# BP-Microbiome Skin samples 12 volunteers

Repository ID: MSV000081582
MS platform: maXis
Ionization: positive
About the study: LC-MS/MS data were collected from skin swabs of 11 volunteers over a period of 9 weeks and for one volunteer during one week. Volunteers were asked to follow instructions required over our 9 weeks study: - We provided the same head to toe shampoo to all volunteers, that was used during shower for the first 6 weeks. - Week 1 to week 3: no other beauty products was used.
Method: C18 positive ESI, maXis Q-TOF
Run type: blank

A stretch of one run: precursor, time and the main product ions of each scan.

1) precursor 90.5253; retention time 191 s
79.0190 <0.56> 80.4785 <0.34> 88.0210 <1.00> 88.5233 <0.57>

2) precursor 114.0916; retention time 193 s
113.0246 <0.39> 114.0561 <0.35> 114.0938 <1.00> 114.1156 <0.45>

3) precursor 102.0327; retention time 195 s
79.0159 <0.57> 88.0209 <1.00> 96.9451 <0.06> 97.0331 <0.29> 100.0325 <0.29>

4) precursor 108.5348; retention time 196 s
89.5061 <0.45> 90.9476 <0.17> 98.5131 <1.00> 98.5686 <0.14> 98.5903 <0.30> 98.9933 <0.20> 99.0111 <0.56> 100.3986 <0.18> 106.5248 <0.23>

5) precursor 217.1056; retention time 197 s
109.1008 <0.34> 163.0298 <0.26> 171.0713 <0.22> 183.1035 <1.00> 197.0150 <0.27> 198.9983 <0.40> 215.0179 <0.16> 217.1020 <0.28>

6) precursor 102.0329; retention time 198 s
79.0164 <1.00> 84.9583 <0.37> 88.0226 <0.84> 88.0571 <0.14> 97.0273 <0.14>

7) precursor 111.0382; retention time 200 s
79.0139 <0.48> 88.0245 <0.44> 96.0100 <0.47> 97.0273 <0.34> 99.0112 <1.00> 102.0346 <0.58> 102.1049 <0.09>

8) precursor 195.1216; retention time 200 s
133.0840 <0.45> 151.1057 <0.44> 159.9655 <0.33> 178.9737 <0.17> 195.1234 <1.00>

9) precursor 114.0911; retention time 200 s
91.5344 <0.62> 94.0448 <0.61> 99.2348 <0.05> 114.0890 <1.00>

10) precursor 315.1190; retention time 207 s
95.0480 <0.44> 105.0302 <0.38> 129.0467 <0.33> 149.0592 <1.00> 149.0867 <0.08> 179.0109 <0.33> 197.0122 <0.45> 226.9286 <0.39> 254.8835 <0.50> 265.1858 <0.46> 267.1707 <0.66> 267.9413 <0.56> 278.0308 <0.08> 279.9666 <0.23> 285.3474 <0.19> 299.1438 <0.40> 300.3518 <0.11>

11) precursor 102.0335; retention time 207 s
84.9612 <0.36> 88.0241 <1.00> 97.0116 <0.40> 97.0273 <0.77> 97.1036 <0.12> 100.0305 <0.34>

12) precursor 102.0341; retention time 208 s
79.0139 <0.36> 81.0144 <0.06> 84.9570 <0.38> 88.0208 <0.59> 97.0117 <0.36> 97.0261 <1.00> 97.0919 <0.18>
